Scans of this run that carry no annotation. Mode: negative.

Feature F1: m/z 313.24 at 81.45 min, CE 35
297.20;161,
296.35;55,
295.18;1000,
293.15;99,
283.25;85,
277.33;20,
276.15;21,
269.96;48,
269.28;737,
267.26;382,
266.48;75,
253.26;152,
251.19;286,
245.11;40,
242.12;26,
241.11;78,
226.97;116,
199.24;133,
197.24;136,
185.05;176,
183.19;105,
116.99;35

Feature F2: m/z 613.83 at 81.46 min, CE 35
596.58;885,
595.88;598,
578.51;359,
577.29;205,
573.40;1000,
569.27;535,
568.47;308,
567.20;417,
555.60;417,
553.12;230,
551.21;160,
545.92;131,
520.87;110,
516.21;415,
497.65;202,
494.95;205,
490.47;201,
484.49;86,
457.21;93,
425.13;197,
419.41;695,
356.40;191,
355.17;267,
315.12;271,
271.33;292,
254.98;149,
231.11;119,
213.04;314

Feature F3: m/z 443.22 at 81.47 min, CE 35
426.06;375,
425.24;918,
424.04;164,
407.37;585,
399.38;602,
396.96;1000,
393.42;167,
389.41;485,
388.39;703,
387.35;399,
386.65;182,
382.50;358,
381.44;370,
380.61;260,
375.23;243,
368.17;322,
355.32;357,
353.46;908,
335.29;191,
310.84;104,
305.29;443,
277.45;141,
271.17;141,
257.31;110,
225.21;116,
221.11;160,
179.08;118,
140.84;155

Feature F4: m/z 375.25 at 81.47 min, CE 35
359.26;54,
358.21;61,
357.27;1000,
356.34;24,
355.40;46,
343.25;421,
342.34;52,
341.47;72,
339.36;55,
333.91;61,
331.24;146,
329.25;193,
325.44;36,
317.09;40,
315.56;51,
313.31;34,
297.07;41,
293.29;29,
286.90;21,
281.26;54,
277.24;59,
215.18;41,
213.12;33,
205.93;48,
186.96;97,
183.85;32,
155.09;30

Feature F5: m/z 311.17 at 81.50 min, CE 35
311.31;82,
295.14;49,
293.26;846,
283.10;55,
267.23;244,
265.17;53,
255.15;24,
249.23;118,
247.19;35,
243.18;65,
239.11;46,
225.89;48,
225.02;28,
212.14;36,
211.12;26,
198.08;37,
197.08;94,
184.05;198,
182.95;1000,
170.01;56,
155.13;35

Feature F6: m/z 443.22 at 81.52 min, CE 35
426.13;155,
425.05;1000,
415.63;265,
407.02;316,
397.24;404,
389.26;336,
388.34;123,
387.41;723,
382.96;126,
381.40;237,
379.24;91,
373.22;127,
370.76;80,
365.78;138,
363.04;222,
359.47;99,
353.37;838,
351.95;131,
343.41;144,
337.30;154,
335.37;80,
319.18;112,
301.44;84,
277.21;313,
272.22;207,
253.16;89,
219.09;153,
167.33;78

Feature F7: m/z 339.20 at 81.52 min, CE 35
323.28;168,
321.25;1000,
295.34;53,
275.35;31,
253.47;26,
239.18;31,
197.03;32,
184.01;30,
182.96;350,
169.95;29

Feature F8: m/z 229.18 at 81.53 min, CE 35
213.05;118,
212.12;21,
211.03;1000,
208.58;31,
200.97;29,
193.41;32,
184.91;116,
183.05;351,
181.11;20,
169.16;111,
167.33;34,
93.06;40,
86.80;55

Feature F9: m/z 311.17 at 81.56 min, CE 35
311.04;150,
293.18;960,
283.25;41,
269.17;24,
267.24;372,
253.20;48,
251.19;33,
249.15;131,
247.13;27,
242.00;22,
239.45;43,
226.39;23,
225.25;37,
217.22;24,
198.25;41,
197.11;126,
185.11;36,
183.92;237,
182.98;1000,
170.04;45

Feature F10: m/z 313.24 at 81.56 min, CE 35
297.17;174,
295.22;1000,
285.34;30,
277.13;56,
269.26;297,
268.39;61,
267.24;346,
253.20;54,
251.34;314,
240.24;29,
239.17;30,
227.16;66,
211.16;54,
199.12;43,
197.15;67,
185.14;121,
184.19;52,
183.13;104,
172.31;24,
143.01;21

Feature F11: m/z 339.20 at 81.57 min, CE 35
323.33;159,
321.25;1000,
184.04;51,
183.06;260

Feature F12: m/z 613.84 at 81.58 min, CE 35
596.23;583,
585.48;223,
583.74;980,
582.38;681,
579.37;731,
571.98;124,
570.18;579,
569.20;964,
567.81;473,
567.04;522,
556.61;173,
555.21;863,
539.37;146,
516.99;112,
505.31;1000,
501.21;386,
499.48;704,
478.06;157,
425.35;163,
415.07;286,
383.31;310,
367.49;168,
346.19;570,
249.24;571,
202.99;136,
197.16;263

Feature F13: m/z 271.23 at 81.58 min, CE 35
255.22;265,
253.16;1000,
251.09;30,
246.53;49,
243.09;139,
242.18;26,
241.08;98,
235.08;111,
227.18;160,
225.29;191,
209.17;111,
177.12;22,
171.31;47,
156.99;22,
147.17;33,
130.95;99,
129.00;33,
87.20;31

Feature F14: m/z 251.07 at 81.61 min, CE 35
251.10;1000,
236.03;50,
235.29;20,
233.27;616,
230.89;114,
223.22;393,
221.86;100,
214.91;187,
209.05;101,
208.07;67,
206.96;265,
195.00;77,
194.16;24,
193.01;18,
190.95;30,
189.11;23,
184.01;23,
182.83;112,
181.25;117,
177.04;49,
168.16;56,
161.01;22,
157.06;18,
142.91;17,
134.82;34,
113.33;30,
97.02;40

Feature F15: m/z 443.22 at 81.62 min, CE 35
426.18;131,
425.39;1000,
424.54;386,
409.26;133,
407.50;107,
406.26;73,
399.12;121,
397.16;283,
389.31;370,
388.20;64,
387.35;613,
383.76;76,
381.44;115,
372.63;76,
357.42;98,
353.14;256,
337.41;97,
335.29;141,
321.46;207,
309.35;186,
294.08;101,
272.89;63,
253.38;65,
241.35;60,
237.04;124,
219.02;115,
179.15;77,
166.05;68

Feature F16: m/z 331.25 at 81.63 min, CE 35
315.28;25,
313.29;1000,
287.04;43,
285.09;21

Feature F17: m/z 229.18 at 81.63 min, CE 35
212.99;467,
211.06;1000,
209.21;82,
200.96;118,
185.09;159,
183.18;470,
181.23;78,
170.80;72,
168.91;173,
166.98;208,
145.08;171,
141.38;98,
133.07;60,
112.95;37,
108.82;111,
98.92;33,
94.92;105,
93.10;167

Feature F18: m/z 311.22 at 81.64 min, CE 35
311.27;128,
295.34;27,
293.18;917,
269.16;62,
267.31;235,
253.00;63,
249.19;90,
247.26;83,
243.28;55,
239.10;31,
226.02;81,
225.38;60,
199.28;40,
198.07;25,
196.97;91,
184.10;163,
182.94;1000,
170.08;47

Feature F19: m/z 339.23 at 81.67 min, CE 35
339.32;35,
323.32;145,
321.89;24,
321.26;1000,
311.11;38,
295.29;58,
271.28;27,
183.84;22,
182.98;337,
169.93;30

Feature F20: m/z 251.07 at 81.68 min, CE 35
251.13;1000,
233.23;276,
224.19;20,
223.07;72,
222.23;66,
221.40;15,
217.14;14,
214.94;99,
209.19;244,
208.02;127,
207.16;277,
197.26;139,
195.17;90,
189.04;11,
183.20;144,
180.04;24,
172.92;43,
169.16;53,
161.00;35,
154.74;24,
153.22;61,
140.93;22,
110.99;23,
100.82;27,
94.95;16

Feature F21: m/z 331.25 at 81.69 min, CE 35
313.33;1000,
295.37;41,
285.13;27,
269.39;28,
251.26;23,
234.97;35

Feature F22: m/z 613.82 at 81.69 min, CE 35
609.44;161,
596.94;481,
596.18;542,
595.53;304,
594.92;849,
577.17;248,
568.18;301,
567.14;1000,
545.05;575,
535.14;232,
519.48;219,
517.33;531,
515.13;473,
511.26;402,
510.45;883,
507.73;129,
485.11;276,
467.06;122,
453.24;185,
441.15;140,
416.65;161,
399.20;177,
392.56;126,
360.97;200,
348.23;400,
299.10;184,
285.18;229,
213.87;235

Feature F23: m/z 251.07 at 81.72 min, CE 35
251.12;1000,
235.98;18,
234.81;29,
233.30;167,
223.13;97,
222.18;222,
214.89;161,
211.02;21,
209.10;341,
207.24;136,
206.03;24,
198.29;12,
197.26;35,
195.08;152,
193.05;35,
183.36;147,
179.22;17,
164.86;19,
163.43;22,
161.12;17,
149.16;81,
122.90;48,
111.01;44,
84.92;52

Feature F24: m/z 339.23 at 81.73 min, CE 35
323.36;159,
322.53;32,
321.30;1000,
295.27;83,
275.43;37,
197.13;28,
183.95;23,
183.04;255

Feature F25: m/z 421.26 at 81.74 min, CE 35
413.91;53,
404.48;36,
403.44;661,
391.20;43,
389.40;73,
386.23;51,
385.26;107,
383.35;37,
377.65;198,
376.34;164,
375.24;245,
359.29;77,
357.38;1000,
341.10;159,
339.45;182,
325.30;365,
321.30;103,
313.50;35,
307.17;149,
299.13;107,
283.42;56,
265.05;40,
255.43;70,
241.37;58,
215.17;57,
199.45;38,
183.39;71,
144.90;49

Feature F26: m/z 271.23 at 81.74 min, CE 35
271.30;22,
266.99;20,
256.31;26,
255.25;91,
253.21;1000,
251.23;22,
243.22;59,
241.32;62,
235.29;122,
228.85;100,
227.07;452,
225.19;462,
211.36;69,
209.12;214,
207.29;26,
205.16;34,
199.01;30,
171.22;41,
169.31;21

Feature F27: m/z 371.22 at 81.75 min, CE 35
355.12;70,
353.85;22,
353.21;1000,
344.18;23,
335.33;28,
327.29;98,
325.15;39,
299.24;29,
287.51;36,
283.01;22,
257.20;40,
235.10;38,
201.09;23,
199.01;21

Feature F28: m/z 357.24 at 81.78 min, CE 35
341.38;99,
339.25;1000,
323.21;153,
313.30;49,
311.32;30,
299.30;38,
287.16;23,
285.27;45,
269.31;25,
229.28;23,
215.18;23

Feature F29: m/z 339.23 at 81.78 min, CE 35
323.29;191,
322.18;24,
321.26;1000,
294.91;21,
275.32;37,
271.15;28,
243.12;24,
239.17;26,
196.99;45,
183.90;21,
182.96;327

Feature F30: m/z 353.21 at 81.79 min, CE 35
338.17;26,
337.37;184,
336.37;81,
335.33;1000,
325.20;22,
319.31;30,
317.22;20,
311.25;28,
309.37;68,
307.14;25,
273.31;22,
259.27;194,
255.24;33,
223.07;33,
171.18;25

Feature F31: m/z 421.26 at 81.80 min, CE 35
405.10;37,
403.48;510,
402.82;402,
389.38;26,
385.38;24,
383.42;38,
377.52;43,
374.89;434,
362.88;73,
357.37;1000,
353.01;37,
348.33;133,
340.99;113,
339.36;529,
337.23;86,
331.30;57,
329.30;61,
326.13;26,
325.47;591,
315.34;28,
307.45;35,
301.26;36,
283.36;200,
242.04;26

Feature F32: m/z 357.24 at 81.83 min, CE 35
341.24;83,
339.27;1000,
323.44;69,
311.10;29,
285.39;21,
257.11;46,
255.16;21,
243.15;25,
229.25;37

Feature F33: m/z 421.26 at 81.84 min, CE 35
405.26;28,
404.10;58,
403.34;721,
393.39;25,
385.23;96,
383.49;65,
379.48;24,
377.53;154,
376.77;54,
375.93;23,
375.05;176,
365.40;51,
357.30;1000,
339.12;155,
333.42;29,
326.28;53,
325.40;264,
323.12;265,
282.86;25,
281.29;22,
253.12;48,
243.48;31,
225.95;34,
152.77;121,
137.07;33

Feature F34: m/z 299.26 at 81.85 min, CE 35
283.29;346,
282.06;60,
281.31;1000,
279.22;37,
271.17;107,
265.08;70,
264.05;211,
263.22;194,
261.97;225,
255.16;433,
253.89;41,
253.16;717,
245.26;33,
240.03;31,
239.22;77,
237.12;90,
233.35;28,
231.12;31,
227.25;151,
225.24;32,
211.69;34,
200.93;33,
199.22;54,
195.04;32,
185.00;73,
183.16;38,
142.81;35,
93.00;62

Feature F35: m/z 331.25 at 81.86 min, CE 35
315.35;39,
313.26;1000

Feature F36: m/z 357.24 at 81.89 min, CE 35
341.22;100,
339.28;1000,
323.29;92,
313.22;39,
311.24;28,
299.25;22,
297.21;59,
285.30;37,
271.23;29,
257.05;21,
243.20;40,
229.26;23,
185.05;35

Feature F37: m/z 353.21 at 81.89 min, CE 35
337.20;220,
336.33;38,
335.36;1000,
317.28;83,
309.17;55,
259.39;99,
257.21;20

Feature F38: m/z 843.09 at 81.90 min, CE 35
824.89;287,
824.17;131,
809.98;534,
804.39;392,
796.93;893,
700.05;638,
696.29;97,
648.82;174,
612.01;108,
575.43;77,
558.11;1000

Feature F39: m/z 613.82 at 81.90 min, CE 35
596.70;256,
596.08;1000,
595.20;543,
592.31;386,
590.33;323,
583.66;138,
579.55;828,
568.41;165,
567.46;924,
542.41;332,
540.41;414,
529.39;160,
468.59;146,
429.06;400,
413.28;246,
409.37;452,
402.33;303,
401.38;141,
388.10;143,
386.02;135,
382.78;415,
381.12;177,
353.31;194,
348.18;280,
315.48;138,
307.25;264,
235.67;122,
231.23;718

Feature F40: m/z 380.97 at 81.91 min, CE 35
372.08;41,
365.30;73,
363.88;48,
363.24;1000,
362.19;51,
352.14;108,
351.51;46,
344.19;81,
343.20;197,
338.35;146,
337.25;146,
336.30;107,
335.46;43,
334.32;193,
333.49;52,
321.10;91,
319.28;81,
316.66;71,
312.16;135,
308.15;71,
306.02;113,
305.16;39,
267.27;42,
253.03;68,
232.89;45,
230.94;54,
228.96;187,
169.09;44

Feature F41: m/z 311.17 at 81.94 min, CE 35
311.24;139,
293.20;886,
291.11;23,
283.45;24,
267.35;271,
252.95;24,
249.23;128,
248.51;30,
247.07;27,
241.21;27,
239.05;66,
211.15;66,
198.14;39,
197.51;34,
183.93;227,
183.02;1000,
170.14;62,
169.17;23

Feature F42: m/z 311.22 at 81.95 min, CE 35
311.42;130,
294.12;34,
293.20;849,
271.02;35,
267.33;331,
254.20;22,
253.14;60,
251.41;30,
249.15;157,
248.13;63,
247.29;47,
239.25;41,
225.14;28,
211.18;32,
198.16;47,
197.25;52,
185.00;31,
184.02;227,
182.98;1000,
170.08;51,
166.98;40,
139.04;23

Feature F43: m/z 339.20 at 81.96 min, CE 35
339.33;47,
323.23;178,
322.04;34,
321.24;1000,
311.47;26,
303.03;34,
297.18;20,
295.32;54,
182.99;182,
170.07;27

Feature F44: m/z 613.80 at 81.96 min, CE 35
613.72;101,
596.38;652,
594.97;638,
585.97;423,
584.63;158,
582.40;326,
578.33;418,
573.69;451,
569.82;355,
568.24;677,
567.05;559,
565.27;283,
558.89;306,
545.27;304,
525.22;1000,
482.59;792,
444.39;363,
424.42;298,
413.41;308,
385.38;167,
327.01;130,
282.01;147,
253.22;138,
244.94;484

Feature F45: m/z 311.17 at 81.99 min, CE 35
311.40;161,
295.14;21,
293.24;1000,
283.24;25,
267.38;226,
263.49;24,
255.34;38,
249.32;91,
247.35;30,
243.05;44,
241.10;25,
239.21;64,
228.96;25,
225.04;54,
217.21;21,
212.04;42,
197.98;54,
196.85;23,
184.03;205,
182.95;982,
169.88;63

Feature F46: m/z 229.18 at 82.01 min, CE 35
229.09;30,
227.14;25,
213.04;279,
211.17;1000,
193.04;160,
186.94;45,
184.96;86,
183.17;276,
169.10;73,
167.06;94,
157.46;33,
144.06;41,
132.18;31,
94.90;34,
92.82;78

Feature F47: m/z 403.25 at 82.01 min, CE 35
395.00;41,
387.38;227,
386.76;99,
385.42;768,
383.06;36,
375.29;123,
373.11;73,
371.32;73,
359.93;41,
359.21;61,
357.96;107,
357.19;1000,
349.53;53,
340.51;46,
339.17;270,
335.08;49,
321.06;41,
317.17;100,
312.89;75,
293.05;89,
290.97;65,
289.50;90,
257.35;40,
159.17;42,
153.09;54,
151.75;46,
150.97;42,
134.95;70

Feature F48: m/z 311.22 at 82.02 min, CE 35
311.18;137,
295.43;37,
293.35;1000,
283.26;32,
268.08;21,
267.27;348,
249.35;82,
247.23;86,
212.09;24,
198.01;83,
196.98;100,
184.01;193,
183.03;923,
180.91;24,
155.21;27

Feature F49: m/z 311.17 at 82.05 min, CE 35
311.25;124,
294.12;23,
293.26;795,
272.82;33,
269.17;61,
267.19;312,
255.61;21,
253.88;42,
253.19;86,
249.27;114,
247.34;78,
242.99;30,
239.11;119,
225.13;41,
213.17;30,
198.05;88,
196.96;109,
184.04;163,
183.06;1000,
170.99;24,
170.00;54,
168.96;22

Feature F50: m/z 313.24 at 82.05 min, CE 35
313.21;54,
297.07;167,
296.13;36,
295.29;1000,
285.18;26,
277.30;43,
271.08;22,
270.11;33,
269.14;203,
267.21;92,
255.26;31,
253.27;57,
251.23;91,
241.19;32,
215.34;57,
199.29;45,
197.06;125,
185.07;71,
184.01;47,
183.19;75,
172.85;28,
169.11;30

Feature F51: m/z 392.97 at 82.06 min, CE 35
393.13;44,
376.64;47,
374.94;66,
365.52;21,
357.31;28,
354.35;27,
348.47;41,
347.37;74,
345.22;35,
343.08;63,
333.16;63,
325.22;171,
324.04;154,
320.53;60,
313.51;21,
296.88;50,
281.28;22,
279.85;26,
265.34;26,
254.88;69,
244.03;112,
243.06;1000,
239.23;20,
192.93;43,
185.05;23

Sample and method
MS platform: LTQ-FT (Thermo Fisher Scientific)
Sample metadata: blank injection
Study: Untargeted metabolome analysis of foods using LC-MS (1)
